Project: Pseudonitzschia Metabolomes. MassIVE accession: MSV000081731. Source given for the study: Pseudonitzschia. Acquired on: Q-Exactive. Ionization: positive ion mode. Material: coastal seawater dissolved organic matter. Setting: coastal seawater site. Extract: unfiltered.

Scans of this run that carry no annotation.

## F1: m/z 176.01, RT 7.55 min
78.9973 5
97.0078 26
106.9921 39
125.0027 100
130.0081 3
138.0342 2
148.0187 10
158.0032 23
166.0293 9
176.0137 16

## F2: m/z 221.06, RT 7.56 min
107.0494 16
156.9746 6
159.0809 7
161.0964 7
165.1109 6
174.9853 100
187.0756 6
198.0013 38
203.0531 7
221.0632 18

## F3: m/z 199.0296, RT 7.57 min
78.9972 4
97.0076 19
106.9919 46
125.0025 100
130.0078 3
148.0185 4
158.0029 47
176.0134 25

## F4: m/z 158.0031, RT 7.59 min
78.9972 13
97.0077 46
106.9919 54
125.0025 100
148.0185 2
158.0030 2

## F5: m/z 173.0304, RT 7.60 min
97.0077 3
99.0034 12
122.0193 66
132.0037 22
145.0354 2
150.0143 100
173.0303 4

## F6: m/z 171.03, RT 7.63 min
78.9973 10
97.0077 77
102.0130 3
120.0237 47
130.0081 58
148.0186 100

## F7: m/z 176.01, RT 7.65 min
78.9973 5
97.0077 26
106.9921 38
125.0027 100
130.0080 3
138.0343 2
148.0187 10
158.0032 23
166.0293 9
176.0137 16

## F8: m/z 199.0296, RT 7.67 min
78.9972 4
97.0077 19
106.9920 47
125.0025 100
130.0079 3
148.0186 4
158.0030 47
176.0135 25

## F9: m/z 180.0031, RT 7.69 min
97.9915 8
116.0021 10
156.9872 100
162.0917 3
174.9852 76
174.9981 12
180.0035 4

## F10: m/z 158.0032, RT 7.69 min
78.9972 12
97.0077 45
106.9920 53
125.0025 100
148.0185 2
158.0030 2

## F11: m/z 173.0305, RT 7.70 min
97.0077 3
99.0033 12
122.0193 67
132.0037 22
145.0354 2
150.0143 100
173.0303 4

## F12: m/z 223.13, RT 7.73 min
97.0286 4
150.9765 3
166.9715 6
176.9810 8
178.9715 100
181.1227 5
194.9664 16
196.9821 4
199.9969 8
223.1337 3

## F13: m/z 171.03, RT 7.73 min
78.9973 11
97.0078 77
102.0131 4
120.0238 48
130.0081 58
148.0187 100

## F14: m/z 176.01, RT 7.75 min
78.9973 5
97.0077 27
106.9921 39
125.0027 100
130.0080 3
138.0343 3
148.0187 10
158.0031 23
166.0293 9
176.0136 16

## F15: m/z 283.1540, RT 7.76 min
85.0287 73
107.0857 38
121.1014 65
125.0963 59
139.1120 88
141.0548 82
149.0600 36
205.1227 37
223.1334 61
283.1556 100

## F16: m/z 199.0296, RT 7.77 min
78.9972 4
97.0077 19
106.9920 46
125.0026 100
130.0079 3
148.0186 4
158.0030 48
176.0135 25

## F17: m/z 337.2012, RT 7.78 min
97.0287 25
129.0551 6
151.0758 34
175.1123 6
189.1279 11
207.1384 17
235.1334 92
305.1744 10
319.1913 5
337.2012 100

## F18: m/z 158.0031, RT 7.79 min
78.9972 12
97.0076 44
106.9920 52
125.0025 100
148.0185 2
158.0030 2

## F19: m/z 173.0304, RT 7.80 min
97.0077 3
99.0033 12
122.0193 67
132.0036 22
145.0354 2
150.0143 100
173.0303 4

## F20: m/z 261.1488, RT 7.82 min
99.0441 16
107.0859 12
135.0807 10
145.1016 9
159.0807 11
173.1328 16
201.1279 17
215.1436 13
243.1385 13
261.1490 100

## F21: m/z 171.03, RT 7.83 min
78.9973 11
97.0077 74
102.0131 3
120.0237 46
130.0081 56
148.0187 100

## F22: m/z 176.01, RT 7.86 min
78.9973 5
97.0078 26
106.9921 38
125.0027 100
130.0080 3
138.0343 3
148.0187 10
158.0031 23
166.0293 10
176.0137 16

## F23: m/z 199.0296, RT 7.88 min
78.9972 4
97.0076 19
106.9919 46
125.0025 100
130.0078 3
148.0185 4
158.0029 47
176.0135 25

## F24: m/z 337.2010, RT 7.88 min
97.0286 26
129.0550 5
151.0758 34
175.1120 6
189.1278 11
207.1384 16
217.1227 5
235.1334 90
305.1746 9
337.2013 100

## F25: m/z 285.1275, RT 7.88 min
95.0856 3
173.0757 4
189.0705 7
199.0550 3
217.0657 100
219.0815 2
240.0815 4
257.1333 3
275.1438 4
285.1273 21

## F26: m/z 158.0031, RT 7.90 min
78.9972 12
97.0076 44
106.9919 52
125.0025 100
148.0185 3
158.0029 2

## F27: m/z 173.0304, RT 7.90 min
97.0077 3
99.0033 12
122.0193 67
132.0036 22
145.0354 2
150.0143 100
173.0302 4

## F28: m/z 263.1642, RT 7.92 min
119.0857 7
133.1014 6
147.0806 13
159.1171 5
161.0964 10
189.0913 8
203.1434 8
207.1019 10
245.1539 6
263.1643 100

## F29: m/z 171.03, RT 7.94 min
78.9973 11
97.0077 78
102.0130 3
120.0237 49
130.0081 59
148.0187 100

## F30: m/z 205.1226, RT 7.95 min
85.0287 100
121.1013 12
131.0857 9
145.1015 73
149.0237 49
149.0601 93
159.1172 24
163.1120 20
187.1120 33
205.1227 67

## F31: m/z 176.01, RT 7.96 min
78.9972 4
97.0077 25
106.9920 38
125.0026 100
130.0080 3
138.0342 3
148.0186 10
158.0031 23
166.0293 10
176.0136 16

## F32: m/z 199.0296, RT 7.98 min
78.9972 4
97.0076 20
106.9919 47
125.0025 100
130.0078 3
148.0185 4
158.0029 47
176.0135 24

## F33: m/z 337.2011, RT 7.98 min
97.0286 21
129.0548 5
151.0757 31
175.1122 5
189.1276 11
207.1384 15
217.1230 4
235.1333 80
305.1732 10
337.2009 100

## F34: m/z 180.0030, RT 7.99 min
97.9914 9
116.0020 12
156.9870 100
174.9850 66
174.9980 13
180.0030 4

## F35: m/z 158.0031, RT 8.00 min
78.9972 13
97.0076 46
106.9919 53
125.0024 100
148.0184 3
158.0029 2

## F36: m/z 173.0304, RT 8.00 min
97.0077 3
99.0033 13
122.0193 69
132.0036 23
145.0354 2
150.0142 100
173.0302 4

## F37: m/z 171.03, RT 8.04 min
78.9973 12
97.0077 76
102.0130 3
120.0237 47
130.0080 58
148.0186 100

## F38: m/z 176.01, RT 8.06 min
78.9972 5
97.0077 25
106.9920 38
125.0026 100
130.0079 3
138.0342 3
148.0185 10
158.0030 23
166.0292 10
176.0135 16

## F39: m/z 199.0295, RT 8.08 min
78.9971 4
97.0076 19
106.9919 47
125.0024 100
130.0077 3
148.0184 4
158.0029 48
176.0133 25

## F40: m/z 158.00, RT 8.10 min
78.9972 13
97.0076 45
106.9919 52
125.0024 100
148.0184 3
158.0028 2

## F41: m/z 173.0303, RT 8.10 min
97.0076 3
99.0033 11
122.0192 67
132.0036 22
145.0353 2
150.0142 100
173.0302 4

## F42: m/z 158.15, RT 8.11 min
78.9972 13
97.0076 47
106.9919 54
125.0024 100
148.0184 2

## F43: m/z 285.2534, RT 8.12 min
85.0649 4
88.1122 12
152.1435 2
170.1541 58
197.1651 5
198.1490 100
267.2431 2
285.2536 19

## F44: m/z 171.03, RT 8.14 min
78.9972 11
97.0076 78
102.0130 3
120.0236 47
130.0079 59
148.0185 100

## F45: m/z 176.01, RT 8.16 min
78.9972 5
97.0077 26
106.9920 38
125.0026 100
130.0079 3
138.0341 3
148.0185 11
158.0030 23
166.0292 10
176.0135 16

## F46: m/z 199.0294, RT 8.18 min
78.9971 4
97.0076 20
106.9918 47
125.0024 100
130.0077 3
148.0184 4
158.0028 48
176.0133 25

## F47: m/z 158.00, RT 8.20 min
78.9972 13
97.0076 45
106.9919 53
125.0025 100
148.0185 3
158.0029 2

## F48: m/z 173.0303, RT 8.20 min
97.0077 3
99.0033 12
122.0193 69
132.0036 23
145.0354 2
150.0142 100
173.0302 4

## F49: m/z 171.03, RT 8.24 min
78.9973 11
97.0077 77
102.0131 3
120.0237 47
130.0081 58
148.0186 100

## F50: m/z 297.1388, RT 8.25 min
99.1169 8
125.0028 4
127.1119 5
165.0343 3
177.0341 4
191.0499 4
233.0968 24
251.1073 100
256.1125 32
274.1230 19

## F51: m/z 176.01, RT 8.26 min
78.9973 5
97.0077 26
106.9920 38
125.0026 100
130.0079 3
138.0342 3
148.0186 11
158.0031 23
166.0293 11
176.0136 16

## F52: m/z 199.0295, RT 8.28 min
78.9971 4
97.0076 19
106.9919 47
125.0024 100
130.0078 3
148.0185 4
158.0029 47
176.0134 25

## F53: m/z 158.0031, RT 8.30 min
78.9972 13
97.0076 46
106.9919 54
125.0024 100
148.0184 2
158.0029 2

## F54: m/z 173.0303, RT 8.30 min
97.0076 3
99.0033 12
122.0192 66
132.0035 23
145.0353 2
150.0142 100
173.0301 4

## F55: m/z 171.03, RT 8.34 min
78.9973 11
97.0077 76
102.0130 4
120.0237 48
130.0080 58
148.0186 100

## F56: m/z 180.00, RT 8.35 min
97.9915 10
116.0021 12
134.0124 2
156.9871 100
174.9851 78
174.9981 12
180.0034 4

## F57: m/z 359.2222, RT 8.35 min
105.0701 26
133.0650 61
133.1013 61
145.1014 22
151.0757 69
161.0964 48
179.1070 28
189.1277 32
207.1381 41
341.2119 100

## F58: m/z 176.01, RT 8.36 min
78.9972 5
97.0077 26
106.9920 38
125.0026 100
130.0079 3
138.0342 3
148.0186 11
158.0031 23
166.0293 11
176.0136 16

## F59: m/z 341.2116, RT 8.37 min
105.0701 29
133.0650 71
133.1014 72
151.0756 81
161.0964 54
179.1070 35
189.1278 36
197.1166 27
207.1380 43
341.2105 100

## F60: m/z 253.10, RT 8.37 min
169.0054 12
188.9733 32
198.0443 9
206.9837 23
211.0524 100
211.9893 8
222.9614 7
224.9661 13
225.0685 7
253.0997 45

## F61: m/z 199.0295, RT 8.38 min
78.9971 5
97.0076 20
106.9919 48
125.0024 100
130.0078 3
148.0184 4
158.0029 46
176.0134 24

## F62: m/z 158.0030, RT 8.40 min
78.9972 13
97.0076 45
106.9919 53
125.0024 100
148.0184 3
158.0029 2

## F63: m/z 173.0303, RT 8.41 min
97.0076 3
99.0033 12
122.0193 68
132.0036 22
145.0353 2
150.0142 100
173.0302 4

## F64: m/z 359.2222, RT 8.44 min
133.0650 54
133.1013 50
145.1015 48
151.0757 75
161.0964 52
179.1070 31
189.1276 33
207.1380 38
341.2119 100
359.2230 86

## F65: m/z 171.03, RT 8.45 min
78.9973 12
97.0077 77
102.0130 4
120.0237 46
130.0080 58
148.0186 100

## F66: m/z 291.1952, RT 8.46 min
111.0806 50
123.0805 15
145.1013 15
151.0756 100
171.1168 14
189.1276 32
197.1176 16
207.1382 80
226.9225 22
291.1952 58

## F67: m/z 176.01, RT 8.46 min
78.9972 5
97.0077 26
106.9920 39
125.0026 100
130.0079 3
138.0342 3
148.0186 11
158.0031 23
166.0292 12
176.0135 16

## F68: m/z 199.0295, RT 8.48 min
78.9971 5
97.0076 20
106.9919 48
125.0024 100
130.0077 3
148.0184 4
158.0028 49
176.0133 24

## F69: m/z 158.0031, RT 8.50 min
78.9972 13
97.0076 44
106.9919 52
125.0024 100
148.0184 3
158.0029 2

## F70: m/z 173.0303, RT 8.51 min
97.0076 3
99.0033 12
122.0192 68
132.0036 23
145.0353 3
150.0142 100
173.0302 4

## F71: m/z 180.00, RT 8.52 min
97.9915 10
116.0021 12
134.0126 2
156.9871 100
174.9850 65
174.9981 13
180.0027 5

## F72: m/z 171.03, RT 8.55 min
78.9973 11
97.0077 75
102.0131 3
120.0237 47
130.0081 58
148.0186 100

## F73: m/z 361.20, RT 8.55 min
81.0702 23
95.0858 24
105.0702 19
107.0855 22
109.1012 23
119.0856 21
145.1020 20
171.1169 19
343.1916 22
361.2013 100

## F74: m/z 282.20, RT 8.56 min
194.9663 10
212.9325 53
222.9617 35
230.9437 14
235.9931 41
240.9269 25
254.0027 30
258.9383 17
263.9864 16
282.2004 100

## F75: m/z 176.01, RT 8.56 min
78.9972 5
97.0077 25
106.9920 38
125.0026 100
130.0079 3
138.0342 3
148.0186 11
158.0031 23
166.0292 11
176.0136 16

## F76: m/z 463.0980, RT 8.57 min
85.0287 8
95.0858 4
151.0753 9
235.1331 20
293.1747 100
305.1751 14
336.1926 10
416.9185 12
444.9128 5
463.0979 14

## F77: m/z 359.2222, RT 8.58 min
133.0649 52
133.1014 59
145.1015 47
151.0758 75
161.0964 55
179.1068 35
189.1277 41
207.1383 41
341.2119 100
359.2230 86

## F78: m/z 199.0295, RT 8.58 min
78.9972 5
97.0076 20
106.9919 47
125.0024 100
130.0078 3
148.0185 4
158.0029 48
176.0134 24

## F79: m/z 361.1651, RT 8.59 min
201.0913 6
215.1072 6
217.0865 7
218.0942 27
240.1148 5
241.1228 8
259.1328 7
283.1329 8
301.1435 14
361.1649 100

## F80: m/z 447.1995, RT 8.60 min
235.1309 57
259.0933 5
261.1099 13
272.1019 2
289.1042 4
303.1196 3
304.1280 52
355.1535 3
387.1788 89
447.1992 100

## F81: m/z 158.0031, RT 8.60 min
78.9972 13
97.0076 44
106.9919 53
125.0025 100
148.0185 2
158.0029 2

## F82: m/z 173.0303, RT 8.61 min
97.0077 3
99.0033 11
122.0193 68
132.0036 23
145.0354 2
150.0142 100
173.0302 4

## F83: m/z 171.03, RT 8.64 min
78.9973 12
97.0077 80
102.0131 4
120.0237 48
130.0081 59
148.0186 100

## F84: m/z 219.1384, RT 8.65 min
121.0649 5
135.0441 4
135.0805 3
149.0600 4
149.0963 5
163.0756 17
164.0835 27
177.0913 100
191.1068 8
219.1384 51

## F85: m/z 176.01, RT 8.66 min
78.9973 5
97.0077 26
106.9920 38
125.0026 100
130.0079 4
138.0342 3
148.0186 12
158.0031 23
166.0293 13
176.0136 16

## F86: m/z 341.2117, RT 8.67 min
105.0701 24
133.0650 58
133.1014 61
151.0757 65
161.0965 46
179.1069 32
189.1277 31
197.1174 30
207.1383 43
341.2116 100

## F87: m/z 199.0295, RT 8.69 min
78.9972 4
97.0076 20
106.9919 48
125.0025 100
130.0078 3
148.0185 4
158.0029 49
176.0134 24

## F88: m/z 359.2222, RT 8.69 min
105.0701 23
133.0650 51
133.1014 55
145.1015 23
151.0757 61
161.0964 46
179.1069 28
189.1277 29
207.1381 38
341.2120 100

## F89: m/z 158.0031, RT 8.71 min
78.9972 13
97.0076 44
106.9919 53
125.0025 100
148.0185 3
158.0029 2

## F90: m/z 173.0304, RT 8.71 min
97.0076 3
99.0033 12
122.0192 68
132.0036 23
145.0354 3
150.0142 100
173.0302 4

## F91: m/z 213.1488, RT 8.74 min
83.0857 6
109.0650 5
125.0027 6
127.0755 100
139.0185 6
139.0755 14
176.9798 7
194.9664 18
195.1382 53
213.1484 16

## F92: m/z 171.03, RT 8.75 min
78.9973 11
97.0077 79
102.0130 4
120.0237 47
130.0080 58
148.0186 100

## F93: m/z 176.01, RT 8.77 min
78.9972 4
97.0077 26
106.9920 38
125.0026 100
130.0080 3
138.0342 3
148.0186 12
158.0031 23
166.0293 12
176.0136 16

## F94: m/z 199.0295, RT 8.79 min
78.9971 5
97.0076 20
106.9919 47
125.0024 100
130.0077 3
148.0184 4
158.0028 48
176.0133 24

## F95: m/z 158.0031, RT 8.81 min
78.9972 13
97.0076 45
106.9919 53
125.0025 100
148.0185 3
158.0029 2

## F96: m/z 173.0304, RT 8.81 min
97.0076 3
99.0033 12
122.0192 68
132.0036 23
145.0353 3
150.0142 100
173.0301 4

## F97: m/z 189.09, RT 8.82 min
138.0344 12
148.0187 48
165.9849 3
166.0293 100
189.0913 92

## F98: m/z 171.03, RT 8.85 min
78.9973 11
97.0077 77
102.0130 4
120.0237 48
130.0080 58
148.0186 100

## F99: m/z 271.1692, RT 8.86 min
119.0858 6
145.1014 6
161.0600 26
173.0964 17
187.1119 18
211.1490 7
211.9887 7
215.1072 53
248.1234 10
271.1693 100

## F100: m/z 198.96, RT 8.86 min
78.9971 4
97.0076 20
106.9919 47
125.0024 100
130.0077 3
148.0184 4
158.0028 47
176.0133 24
